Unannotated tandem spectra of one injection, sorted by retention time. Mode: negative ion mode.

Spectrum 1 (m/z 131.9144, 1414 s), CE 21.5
99.9243 : 13; 100.9321 : 11; 115.9193 : 100

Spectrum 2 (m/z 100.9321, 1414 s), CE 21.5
99.9243 : 38; 100.9245 : 46; 100.9322 : 100; 100.9444 : 18

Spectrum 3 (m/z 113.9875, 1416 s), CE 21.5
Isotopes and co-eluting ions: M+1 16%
59.0487 : 6; 68.9942 : 100; 69.9976 : 89; 70.9194 : 11; 97.9298 : 6; 113.9876 : 14

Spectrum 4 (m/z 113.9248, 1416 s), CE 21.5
68.9942 : 100; 69.9444 : 31; 69.9484 : 4; 69.9976 : 94; 97.9296 : 7; 113.9247 : 57

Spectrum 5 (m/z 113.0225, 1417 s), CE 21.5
68.9942 : 100

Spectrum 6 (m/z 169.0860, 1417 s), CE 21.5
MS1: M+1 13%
71.0488 : 8; 115.8579 : 6; 125.0957 : 100; 125.9930 : 7; 169.0862 : 43

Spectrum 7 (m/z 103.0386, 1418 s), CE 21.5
57.0331 : 100; 59.0487 : 27; 100.9243 : 15; 103.0388 : 16

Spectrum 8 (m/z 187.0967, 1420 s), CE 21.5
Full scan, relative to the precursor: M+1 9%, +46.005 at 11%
70.0216 : 32; 83.0192 : 3; 125.0957 : 51; 142.8970 : 12; 143.8975 : 16; 158.8921 : 13; 159.8929 : 20; 187.0968 : 100

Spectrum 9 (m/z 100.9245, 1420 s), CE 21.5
99.9242 : 36; 100.9245 : 38; 100.9321 : 100; 100.9444 : 21; 101.0230 : 2

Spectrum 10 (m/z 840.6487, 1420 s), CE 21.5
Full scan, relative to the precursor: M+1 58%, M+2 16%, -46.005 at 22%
100.9320 : 7; 115.9193 : 10; 158.9743 : 29; 279.2330 : 100; 381.3734 : 27; 578.4185 : 6; 840.6492 : 60

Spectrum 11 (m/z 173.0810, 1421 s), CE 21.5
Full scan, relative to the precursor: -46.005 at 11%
59.0124 : 9; 62.0631 : 5; 111.0802 : 55; 115.9195 : 8; 116.9272 : 6; 129.8773 : 11; 155.8831 : 5; 156.8937 : 5; 161.8896 : 5; 173.0809 : 100

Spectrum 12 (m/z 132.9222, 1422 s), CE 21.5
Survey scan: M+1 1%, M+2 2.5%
100.9321 : 5; 115.9193 : 100; 116.9195 : 4; 132.9221 : 18

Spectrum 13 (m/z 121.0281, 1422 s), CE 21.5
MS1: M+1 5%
51.7980 : 3; 71.2068 : 6; 71.2109 : 9; 72.1621 : 3; 80.8427 : 3; 87.6324 : 3; 89.2244 : 3; 106.2549 : 3; 121.0281 : 100

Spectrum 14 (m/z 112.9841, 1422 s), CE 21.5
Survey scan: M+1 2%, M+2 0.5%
68.9942 : 100; 112.9842 : 10

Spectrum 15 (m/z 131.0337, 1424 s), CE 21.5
70.9416 : 100; 70.9452 : 28; 85.0642 : 23; 87.0438 : 58; 99.9239 : 21; 113.9248 : 55; 131.0335 : 22

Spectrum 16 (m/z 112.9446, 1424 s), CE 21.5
68.9942 : 100

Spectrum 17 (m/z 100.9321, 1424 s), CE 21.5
99.9242 : 42; 100.9245 : 38; 100.9322 : 100; 100.9442 : 22; 101.0231 : 4

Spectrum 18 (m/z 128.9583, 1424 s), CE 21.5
71.2089 : 100; 85.0278 : 52

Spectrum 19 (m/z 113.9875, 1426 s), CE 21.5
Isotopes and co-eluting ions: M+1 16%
68.9942 : 100; 69.9975 : 96; 70.0036 : 38; 113.9874 : 18

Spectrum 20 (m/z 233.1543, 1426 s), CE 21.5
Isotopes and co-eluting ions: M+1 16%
70.0893 : 16; 83.0485 : 2; 137.8902 : 1; 230.8382 : 2; 233.1544 : 100

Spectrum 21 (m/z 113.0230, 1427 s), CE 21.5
68.9942 : 100

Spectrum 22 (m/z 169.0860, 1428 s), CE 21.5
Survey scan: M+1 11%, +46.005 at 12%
70.8944 : 14; 70.8984 : 15; 71.0485 : 10; 83.0268 : 8; 125.0596 : 7; 125.0958 : 100; 126.0151 : 6; 169.0854 : 31

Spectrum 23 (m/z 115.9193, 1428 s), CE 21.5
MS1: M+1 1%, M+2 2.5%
56.4499 : 2; 70.2380 : 4; 70.2421 : 14; 99.9242 : 10; 110.9700 : 2; 115.9193 : 100

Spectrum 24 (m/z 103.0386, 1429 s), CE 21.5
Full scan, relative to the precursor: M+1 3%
57.0331 : 100; 59.0486 : 20; 78.0948 : 13; 82.9236 : 12; 103.0388 : 23

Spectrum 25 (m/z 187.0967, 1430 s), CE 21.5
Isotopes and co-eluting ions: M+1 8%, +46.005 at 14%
79.8884 : 3; 125.0959 : 47; 143.8968 : 3; 153.8231 : 3; 159.8925 : 6; 187.0966 : 100

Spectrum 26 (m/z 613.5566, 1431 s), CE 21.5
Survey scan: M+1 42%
68.9099 : 2; 262.0497 : 3; 292.8143 : 2; 349.3973 : 2; 354.4222 : 2; 486.2289 : 3; 498.1146 : 3; 511.7225 : 3; 569.5668 : 7; 613.5565 : 100

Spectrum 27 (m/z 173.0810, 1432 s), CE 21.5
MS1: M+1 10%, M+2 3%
50.6814 : 4; 69.6333 : 4; 70.2146 : 15; 70.2189 : 26; 74.8453 : 4; 110.2430 : 4; 111.0801 : 44; 130.6086 : 5; 173.0810 : 100

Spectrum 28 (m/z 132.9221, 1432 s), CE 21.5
100.9321 : 5; 115.9193 : 100; 132.9223 : 20

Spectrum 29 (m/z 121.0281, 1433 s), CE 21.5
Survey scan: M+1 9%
70.7885 : 4; 71.2079 : 16; 121.0282 : 100

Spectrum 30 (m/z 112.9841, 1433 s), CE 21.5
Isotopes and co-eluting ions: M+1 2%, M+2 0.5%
68.9942 : 100; 112.9842 : 10

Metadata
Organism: Solanum lycopersicum
Instrument: Thermo Q Exactive Plus Orbitrap
Sample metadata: treatment: control (no waterlogging); material: roots; strain: Moneymaker; extract: isopropanol/chloroform/methanol lipid extraction; method: C30 reversed phase, negative mode; chromatography: Reversed phase; Thermo Accucore C30 (150 x 2.1mm,2.6um)
Project: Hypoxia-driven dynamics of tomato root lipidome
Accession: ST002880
